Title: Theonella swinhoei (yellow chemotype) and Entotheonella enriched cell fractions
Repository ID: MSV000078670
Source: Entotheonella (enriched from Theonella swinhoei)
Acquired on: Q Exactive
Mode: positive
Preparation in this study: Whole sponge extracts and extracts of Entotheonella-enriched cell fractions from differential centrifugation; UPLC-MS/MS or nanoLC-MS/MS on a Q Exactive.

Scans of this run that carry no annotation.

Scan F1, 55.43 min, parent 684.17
144.1020:2 162.1125:1 439.2048:2 440.2070:4 441.2097:1 446.3838:100 447.3871:27 448.3903:2 456.3641:1 495.2657:6 496.2692:16 497.2719:8 498.2747:1 551.3298:2 552.3315:8 553.3351:5 608.3932:1 609.3954:1

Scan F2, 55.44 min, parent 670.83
144.1019:2 149.0233:12 157.1223:3 162.1126:1 167.0339:1 175.1328:7 223.0631:2 225.0423:2 227.2005:7 233.1743:3 285.0094:1 299.0627:1 355.0699:1 359.0278:2 432.3682:4 433.3712:2 442.3533:1 446.3838:100 447.3871:31 448.3895:5 460.4042:1

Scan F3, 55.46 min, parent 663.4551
57.0343:1 57.0708:12 59.0500:8 173.1322:3 327.0776:11 328.0814:2 383.1401:43 384.1443:10 439.2029:100 440.2066:32 441.2111:4 495.2656:92 496.2692:33 497.2704:5 551.3270:3

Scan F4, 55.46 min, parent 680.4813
57.0708:5 59.0500:7 173.1322:2 327.0786:2 383.1398:15 384.1430:3 439.2029:51 440.2064:16 441.2094:2 495.2655:100 496.2691:36 497.2710:6 551.3282:11 552.3323:4

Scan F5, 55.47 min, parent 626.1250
133.0862:4 149.0232:35 157.1221:37 159.1379:4 169.1017:3 175.1329:100 176.1364:6 184.0733:13 225.0417:4 227.2003:97 233.1743:31 234.1761:3 251.1858:3 277.2159:6 285.0113:5 291.2156:4 299.0618:5 303.8645:3 309.2258:4 313.2720:11 355.0702:4 359.0255:3 367.2686:4 447.2900:3 456.2008:11 495.2647:3 513.3482:10 621.4186:3

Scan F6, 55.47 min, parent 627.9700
133.0861:3 147.1169:3 149.0233:24 157.1224:26 159.1381:6 173.1173:2 173.1317:2 175.1328:61 176.1359:3 184.0738:2 227.2005:100 228.2035:13 233.1739:16 277.2137:2 291.2158:3 313.2733:7 355.0699:2 359.0293:2 367.2693:3 439.2031:3 463.9072:2 471.3275:2 495.2627:4 496.2728:2 499.3227:3 505.3331:2 563.3771:3 621.4122:3

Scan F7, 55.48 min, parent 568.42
121.1015:2 123.1172:2 133.0862:3 135.1169:2 149.0234:3 157.1223:8 175.1330:14 176.1360:2 227.2003:18 233.1743:5 252.2682:27 253.2717:6 264.2683:100 265.2716:21 266.2840:19 267.2874:4 278.2839:77 279.2874:17 282.2787:10 283.2816:2 285.2424:2 296.2947:9 297.2980:2 407.8159:2 422.8042:3 425.8269:2 481.8169:2 532.5115:2

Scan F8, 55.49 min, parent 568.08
121.1014:3 123.1172:2 133.0862:2 135.1171:2 149.0234:2 157.1222:6 175.1330:11 227.2003:16 228.2033:2 233.1749:4 252.2683:29 253.2718:5 264.2683:100 265.2719:19 266.2839:22 267.2870:4 278.2839:77 279.2873:16 282.2787:10 283.2843:3 285.2422:2 296.2940:8 297.2978:2 407.8175:2 422.8036:2 425.8270:3 481.8166:2 532.5078:2

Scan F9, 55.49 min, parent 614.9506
175.1329:70 176.1361:8 227.2004:100 228.2037:16 233.1747:33 234.1781:4 251.1850:4 255.2316:34 256.2348:7 280.2627:5 283.2628:78 284.2661:15 285.0089:4 291.2137:6 294.2777:4 313.2733:7 349.2567:4 352.6776:8 353.1798:5 356.0691:4 357.0691:6 358.0686:4 367.2681:4 413.2635:5 447.2922:5 495.2675:7 505.3342:5 563.3765:6

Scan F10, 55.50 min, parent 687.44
149.0237:2 175.1329:2 446.3837:36 447.3869:39 448.3901:9 449.3929:1 684.6136:8 685.4352:100 685.6113:25 687.4406:20

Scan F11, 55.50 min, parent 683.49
144.1024:1 162.1128:1 327.0773:2 328.0817:2 383.1403:3 384.1418:4 439.2027:12 440.2062:21 441.2090:3 446.3836:67 447.3869:14 495.2657:42 496.2690:100 497.2720:25 498.2768:4 551.3281:12 552.3317:48 553.3343:13 554.3408:2 607.3918:2 608.3940:10 609.3978:4 664.4587:1

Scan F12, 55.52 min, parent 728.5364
157.1223:37 175.1330:95 184.0734:100 209.1049:15 223.0634:35 225.0425:21 233.1747:44 236.1493:26 359.0283:23 439.2032:26 474.3783:34 475.3819:17 488.3939:26 495.2658:62 496.2691:33 497.2721:38 498.2753:29 551.3283:23 553.3364:13 647.4226:35 648.4276:14 685.4359:48 686.4380:40 687.4444:14 689.9139:21 690.4140:27 690.9158:14 726.6227:41

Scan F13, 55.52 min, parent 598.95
133.0861:9 149.0234:17 157.1225:47 158.1259:4 159.1380:9 173.1171:5 175.1330:100 176.1363:9 227.2002:15 233.1746:37 234.1781:6 251.1853:6 255.2318:10 291.2169:7 299.0621:4 299.2575:6 301.0589:5 309.2278:6 327.2882:4 331.2087:4 367.2685:6 389.2487:8 413.2666:6 425.3112:4 447.2923:14 495.2666:6 505.3321:14 563.3769:15

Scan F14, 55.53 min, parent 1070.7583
91.0583:1 149.0233:3 285.0105:2 299.0616:1 327.0776:1 359.0265:1 383.1401:6 384.1441:1 439.2031:33 440.2065:9 495.2657:100 496.2690:33 497.2721:3 551.3286:25 552.3319:10 607.3915:3 608.3945:1

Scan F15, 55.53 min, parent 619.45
133.0862:10 147.1170:4 149.0235:4 157.1224:51 158.1259:4 159.1382:10 173.1175:4 175.1330:100 176.1368:8 227.2003:3 233.1748:37 239.1065:10 251.1845:4 291.2164:8 309.2251:4 327.0761:20 362.1393:3 383.1397:26 389.2496:8 439.2019:7 447.2918:13 453.2186:16 495.2646:9 505.3348:13 509.2823:43 545.3674:3 563.3755:13 565.3450:9

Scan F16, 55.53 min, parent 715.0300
149.0234:37 157.1223:35 175.1329:86 191.1428:16 227.2005:56 233.1745:37 236.1491:63 237.1519:12 442.3527:12 456.3693:46 457.3730:19 460.3638:21 461.3649:12 470.3834:16 474.3789:100 475.3819:49 488.3935:33 489.3987:18 495.2675:18 535.2900:15 575.5046:26 621.4175:12 647.4224:27 648.4252:19 682.4258:22 682.9288:32 683.4323:20 712.6060:97

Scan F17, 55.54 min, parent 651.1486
149.0234:8 149.0447:3 157.1223:39 159.1380:9 165.0371:4 166.1277:3 167.0543:7 173.1178:4 175.1330:100 176.1359:11 223.0636:22 224.0636:3 225.0427:16 226.0431:3 233.1747:43 234.1776:4 291.2157:8 299.0615:9 309.2246:3 327.0776:10 359.0288:6 367.2686:7 389.2483:3 453.2192:11 465.3320:4 495.2693:6 551.3241:3 621.4299:3

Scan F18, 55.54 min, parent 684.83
384.1421:3 439.2019:2 440.2070:8 441.2095:6 446.3836:100 447.3865:31 448.3901:4 495.2658:6 496.2687:24 497.2722:39 498.2760:10 551.3278:2 552.3320:8 553.3349:21 554.3378:5 609.3967:5 610.4034:1

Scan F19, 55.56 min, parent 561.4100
157.1224:42 159.1384:10 171.0991:28 173.0788:19 175.0755:9 175.1329:100 176.1360:10 177.0886:6 233.1747:42 234.1778:6 251.1852:7 264.2688:17 266.2839:11 276.2683:37 278.2841:47 279.2868:9 282.2792:9 290.2836:6 291.2158:9 299.2582:6 301.1399:10 309.2277:6 367.2681:7 389.2508:9 413.2662:66 447.2975:11 495.2673:8 505.3363:11

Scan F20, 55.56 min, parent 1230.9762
93.0704:2 95.0860:5 97.1018:2 107.0861:2 109.1015:3 121.1015:2 123.1169:1 135.1168:2 184.0734:2 252.2684:25 253.2718:4 264.2684:100 265.2719:18 266.2839:20 267.2877:3 278.2840:76 279.2875:14 282.2789:11 283.2827:2 296.2946:8 383.1412:2 439.2031:8 440.2055:2 495.2657:19 496.2694:6 551.3293:5 552.3314:1 647.4231:2

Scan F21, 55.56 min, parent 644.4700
135.1168:15 149.0234:15 157.1222:47 159.1378:9 173.1324:63 175.1330:100 176.1360:10 177.1643:9 227.2005:33 228.2047:16 233.1745:37 255.2322:8 259.2429:18 261.2571:7 309.2785:19 310.2820:21 357.2408:12 358.3104:13 363.2880:7 385.2369:11 389.2512:9 399.2533:9 447.2911:11 495.2622:8 505.3358:9 563.3753:10 621.4177:16 644.4777:8

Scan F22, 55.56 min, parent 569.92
121.1016:2 123.1174:2 133.0861:2 135.1172:2 149.0234:3 157.1221:6 175.1330:12 227.2004:12 228.2041:2 233.1747:4 252.2684:24 253.2721:6 264.2683:100 265.2719:23 266.2839:19 267.2873:5 278.2839:71 279.2876:19 280.2922:2 282.2790:10 283.2819:2 285.2424:2 296.2948:7 297.2428:1 297.2977:2 313.2724:2 422.8026:2 532.5084:2

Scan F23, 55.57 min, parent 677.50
149.0233:7 157.1224:35 159.1379:8 173.1324:26 175.1330:74 176.1364:7 177.1635:18 184.0734:4 189.1638:9 191.1430:100 192.1462:14 233.1748:28 259.2420:41 357.2428:21 361.2727:8 389.2507:4 439.2038:10 447.2919:10 455.1976:16 495.2659:37 505.3324:9 511.2609:38 537.4876:21 538.4905:7 551.3278:20 563.3754:7 567.3212:13 621.4179:9

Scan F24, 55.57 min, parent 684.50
175.1333:1 327.0783:2 384.1435:2 432.3696:1 439.2046:3 440.2065:8 441.2090:9 442.2099:1 446.3837:100 447.3870:28 448.3875:3 460.4002:3 495.2646:9 496.2693:37 497.2722:54 498.2755:9 551.3315:2 552.3326:13 553.3354:27 554.3380:6 608.3937:2 609.3990:6 663.4525:1

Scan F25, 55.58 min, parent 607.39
133.0861:8 137.1327:2 147.1169:2 149.0235:4 157.1225:21 159.1382:2 173.1177:3 175.1329:55 176.1360:3 203.0926:2 233.1744:19 239.0944:6 251.1848:3 291.2162:3 327.0755:6 352.6775:3 353.6817:2 367.2695:2 383.1395:24 384.1432:3 439.1419:4 439.2021:72 440.2057:22 495.2659:100 496.2690:38 497.2723:3 551.3305:7 605.1841:3

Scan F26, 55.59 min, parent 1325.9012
327.0770:4 383.1401:15 384.1428:3 439.2027:52 440.2062:13 441.2081:1 495.2654:100 496.2687:30 497.2723:3 551.3282:13 552.3313:5 607.3895:1

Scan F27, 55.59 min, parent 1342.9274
327.0771:1 383.1401:6 439.2028:31 440.2061:7 495.2655:100 496.2686:28 497.2716:2 551.3282:30 552.3315:10 607.3909:5 608.3939:2

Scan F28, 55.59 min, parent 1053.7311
147.1168:1 149.0233:100 150.0266:8 167.0339:7 327.0775:1 383.1403:5 384.1438:1 439.2030:18 440.2063:6 495.2655:35 496.2688:12 497.2722:2 551.3287:4 552.3317:2 647.4211:1 685.4338:2

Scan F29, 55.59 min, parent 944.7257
327.0765:3 383.1403:14 384.1430:3 439.2031:55 440.2067:16 441.2106:2 495.2656:100 496.2690:32 497.2718:4 551.3289:12 552.3306:4

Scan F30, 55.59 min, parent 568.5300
121.1013:3 123.1174:2 135.1167:2 149.0233:2 157.1224:4 175.1330:7 227.2004:11 228.2043:1 233.1738:2 252.2685:28 253.2720:5 264.2683:100 265.2716:21 266.2841:21 267.2874:4 278.2839:75 279.2874:16 280.2625:1 280.2921:2 282.2789:10 283.2844:2 285.2427:2 286.2741:1 296.2944:8 297.2981:2 313.2737:2 422.8024:2 532.5081:2

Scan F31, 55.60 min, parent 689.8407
147.1167:6 149.0233:23 157.1223:18 159.1379:4 175.1329:46 176.1363:5 184.0735:6 233.1745:21 290.2836:8 291.2162:4 292.2998:7 313.2740:4 389.2505:4 439.2030:16 448.3913:5 495.2656:93 535.2974:5 549.4878:17 550.4902:8 551.3285:45 551.5031:79 591.3594:7 607.3912:11 647.4224:30 648.2870:6 648.4252:11 664.3183:6 687.4410:100

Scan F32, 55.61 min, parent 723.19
383.1402:4 439.2030:22 440.2063:6 495.2658:100 496.2687:34 497.2717:4 551.3286:40 552.3315:16 553.3348:2 607.3909:7 608.3948:3 647.4228:2

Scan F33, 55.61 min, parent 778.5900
168.0784:2 175.1330:5 184.0734:100 185.0767:3 233.1746:2 383.1395:3 439.2031:12 440.2067:4 495.2657:46 496.2688:17 497.2726:3 551.3286:20 552.3318:8 553.3358:1 591.5339:2 607.3910:4 608.3945:3 647.4217:3 663.3115:2 664.3204:3 685.4353:8 686.4384:6 687.4409:2 690.4152:2 718.3895:2 719.3759:2 735.3855:3 776.3996:2

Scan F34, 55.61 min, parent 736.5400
157.1227:2 175.1331:5 184.0733:100 185.0769:8 186.0777:2 233.1737:2 297.2571:2 327.0779:2 361.2733:1 383.1400:2 439.2030:8 440.2050:3 495.2657:38 496.2693:12 497.2745:2 500.3933:1 551.3287:17 552.3328:7 553.3365:1 607.3918:4 608.3959:2 647.4266:2 663.4556:1 734.3873:2

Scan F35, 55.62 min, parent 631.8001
133.0862:10 147.1174:4 149.0233:24 157.1223:45 158.1257:3 159.1378:9 173.1176:5 175.1329:100 176.1367:8 227.2005:41 228.2045:13 233.1745:43 234.1787:5 251.1850:5 255.2316:7 283.2633:39 284.2660:6 291.2178:10 309.2266:7 327.0779:5 389.2496:6 413.2659:7 447.2948:8 465.3300:6 495.2664:9 505.3340:6 563.3765:7 621.4178:8

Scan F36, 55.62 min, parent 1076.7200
285.0091:4 287.0068:2 299.0612:3 301.1407:3 327.0776:3 355.0699:3 356.0703:2 357.0677:2 359.0282:3 360.0280:2 361.0258:2 383.1401:3 413.2659:15 414.2690:5 439.2029:11 440.2063:3 495.2657:43 496.2690:17 497.2717:5 551.3285:21 552.3319:11 553.3350:3 607.3915:5 608.3938:3 685.4354:100 686.4384:53 687.4413:13 688.4438:2

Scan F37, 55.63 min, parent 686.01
175.1328:4 432.3669:4 439.2034:3 446.3838:100 447.3870:32 448.3899:7 460.4005:7 495.2660:4 496.2681:3 497.2738:8 498.2760:11 553.3366:3 554.3340:3

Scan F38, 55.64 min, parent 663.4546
57.0708:12 59.0501:3 327.0774:12 328.0815:1 383.1407:45 384.1437:9 439.2030:100 440.2065:32 441.2093:5 495.2657:93 496.2694:34 497.2732:5 551.3321:5 552.3315:1

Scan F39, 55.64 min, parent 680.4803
57.0708:6 59.0501:2 327.0774:3 383.1404:15 384.1437:4 439.2030:54 440.2065:21 441.2084:3 495.2657:100 496.2690:43 497.2719:7 551.3280:10 552.3322:6 553.3381:1

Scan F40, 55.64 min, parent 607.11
133.0863:5 149.0233:4 157.1223:22 159.1377:5 175.1329:45 176.1359:3 215.1637:2 225.0423:2 233.1748:14 234.1775:2 239.0944:2 291.2152:4 309.2264:2 327.0774:5 352.6782:2 353.1804:2 383.1400:21 384.1432:5 439.2032:67 440.2061:19 441.2092:2 447.2932:4 495.2660:100 496.2689:32 497.2694:2 505.3310:4 551.3311:8 563.3780:5

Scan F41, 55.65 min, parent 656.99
149.0238:4 157.1224:44 158.1258:4 159.1381:11 173.1176:4 175.1330:100 176.1364:10 215.1642:3 227.2005:76 228.2039:7 233.1747:47 234.1786:6 251.1853:6 291.2166:9 309.2264:8 309.2786:28 327.0771:4 367.2687:7 389.2506:8 447.2925:10 495.2675:8 505.3343:11 551.3245:4 563.3762:11 581.2421:3 582.2452:4 621.4174:8 647.4207:4

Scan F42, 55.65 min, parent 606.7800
133.0863:7 149.0235:2 157.1223:22 159.1380:2 173.1172:2 175.1330:38 176.1360:4 184.0734:2 233.1745:15 234.1775:2 251.1859:3 291.2170:2 294.2789:2 327.0780:5 352.6783:4 353.1787:2 353.6752:3 383.1402:22 384.1428:5 439.2029:76 440.2056:19 495.2660:100 496.2694:30 505.3341:2 551.3279:6 552.3339:4 563.3804:3 605.1829:4

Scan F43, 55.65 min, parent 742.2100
157.1223:11 175.1330:26 184.0733:100 233.1741:10 259.2416:6 299.0616:14 359.0277:7 413.2652:5 439.2033:18 440.2064:5 495.2658:65 496.2688:23 497.2735:6 551.3285:27 552.3314:12 607.3920:6 647.4219:36 648.4268:16 664.3185:9 682.4269:12 682.9276:13 683.4277:7 685.4348:11 689.9138:6 690.4165:10 690.9127:7 704.3499:7 720.3817:9

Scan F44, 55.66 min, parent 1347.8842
327.0769:1 383.1400:5 384.1436:4 385.1472:1 439.2028:18 440.2063:20 441.2092:9 442.2112:2 446.3836:19 447.3871:5 460.4000:2 495.2655:48 496.2687:62 497.2717:33 498.2745:8 499.2740:1 551.3283:12 552.3315:19 553.3348:11 554.3370:3 607.3911:2 608.3932:2 609.3959:2 684.6128:6 685.4347:100 685.6216:3 686.4378:44 687.4411:7

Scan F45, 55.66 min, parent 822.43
175.1330:5 184.0733:13 227.2004:8 311.2943:7 312.2968:4 439.2032:9 474.1622:9 495.2652:29 496.2693:9 530.2239:5 551.3279:12 552.3304:6 607.3897:4 662.3177:30 663.3174:15 664.3091:4 685.4340:13 686.4395:15 687.4429:6 703.3207:5 718.3898:25 719.3763:26 720.3669:11 734.3822:3 762.3811:35 763.3787:100 764.3813:50 765.3820:12

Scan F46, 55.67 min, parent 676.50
149.0232:14 157.1223:38 158.1257:6 159.1376:9 173.1325:14 175.1329:100 176.1360:8 177.1636:12 184.0734:5 191.1429:98 192.1465:11 233.1747:44 251.1849:6 259.2418:21 291.2169:7 309.2264:6 327.0768:5 357.2421:12 367.2681:6 389.2490:7 447.2947:12 495.2692:10 505.3338:9 537.4861:10 551.3289:6 563.3793:11 621.4191:15 622.4234:6

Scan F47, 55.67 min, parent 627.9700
133.0860:5 133.1014:2 147.1167:5 149.0233:22 157.1223:31 158.1259:2 159.1381:2 167.0336:2 173.1175:2 175.1329:56 176.1361:5 227.2004:100 228.2036:16 233.1747:20 291.2160:2 299.0607:3 309.2264:5 313.2739:9 327.0781:2 355.0696:3 367.2693:2 447.2924:6 495.2661:6 505.3346:5 551.3273:2 563.3785:2 564.3829:2 621.4193:5

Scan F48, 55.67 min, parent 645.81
135.1171:20 149.0235:15 149.1325:6 157.1221:52 159.1380:11 173.1323:71 174.0717:4 174.1360:10 175.1329:100 176.1359:6 177.1638:11 185.1327:5 233.1746:36 259.2418:18 261.2572:6 357.2413:10 385.2365:12 387.2500:4 389.2502:6 399.2525:4 447.2929:9 479.2323:11 495.2655:14 505.3327:12 522.5227:10 535.2994:14 591.3659:12 621.4144:13

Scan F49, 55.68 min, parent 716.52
149.0233:27 157.1223:29 175.1329:74 184.0733:100 191.1429:28 227.2004:64 228.2037:8 233.1745:36 236.1488:8 239.2367:13 263.2363:9 313.2731:8 389.2501:11 439.2031:11 447.2918:16 495.2662:26 496.2694:8 505.3349:17 551.3294:9 563.3751:11 575.5028:87 576.5064:41 577.5173:31 621.4149:13 647.4212:9 679.4596:13 713.6163:8 714.6195:14

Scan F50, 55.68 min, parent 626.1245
133.0858:4 149.0231:33 157.1224:38 159.1378:4 173.1173:4 175.1329:80 176.1361:10 227.2005:100 233.1750:24 251.1847:4 285.0103:4 291.2166:6 294.2787:5 299.0608:4 309.2268:5 313.2729:5 327.0778:4 389.2490:4 399.1365:4 447.2892:4 455.1998:10 456.2029:8 495.2647:5 511.2607:4 512.2643:4 563.3752:6 621.4169:4 622.4236:4

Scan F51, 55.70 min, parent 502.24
108.0861:2 113.0600:1 115.0756:3 117.0913:6 125.0000:1 133.0860:2 149.0232:1 157.1222:2 175.1334:2 177.0882:2 194.0961:1 236.8777:1 254.8880:2 297.0638:2 312.0869:3 322.1367:20 323.1390:5 330.0975:2 396.1556:100 397.1575:33 398.1553:10 412.1868:38 413.1887:14 414.1870:4
